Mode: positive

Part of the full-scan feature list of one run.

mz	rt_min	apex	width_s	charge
576.557	15.64	5.4e1	5	-
603.589	15.64	3.3e1	4	-
546.513	15.64	2.9e1	4	-
589.559	15.64	2.6e1	6	-
315.204	15.64	2.4e1	6	-
664.677	15.64	4.2e1	10	-
496.493	15.64	4.1e1	10	-
498.516	15.64	2.9e1	7	-
611.653	15.64	2.8e1	4	-
662.668	15.65	3.6e1	4	-
520.486	15.65	3.4e1	5	-
284.914	15.65	3.4e1	12	-
663.687	15.65	2.1e1	3	-
661.670	15.65	2.1e1	10	-
471.268	15.65	1.8e1	6	-
536.526	15.66	6.3e1	25	-
602.575	15.66	5.0e1	5	-
595.600	15.66	3.5e1	4	-
100.960	15.66	2.0e1	4	-
687.651	15.66	1.9e1	4	-
544.475	15.66	1.8e1	3	-
145.960	15.67	4.6e1	7	-
528.551	15.67	2.4e1	4	-
508.287	15.67	2.3e1	6	-
718.711	15.67	2.0e1	4	-
560.520	15.68	4.6e1	26	-
674.664	15.68	4.2e1	9	-
652.672	15.68	3.9e1	3	-
575.540	15.68	2.5e1	6	-
597.635	15.68	1.9e1	5	-
538.539	15.69	8.2e1	37	-
620.624	15.69	5.1e1	5	-
624.640	15.69	4.8e1	4	-
587.378	15.69	4.4e1	3	-
553.554	15.69	4.3e1	4	-
429.414	15.69	4.3e1	4	-
115.967	15.69	4.0e1	5	-
594.476	15.69	3.5e1	3	-
656.632	15.69	3.0e1	3	-
182.191	15.69	2.2e1	9	-
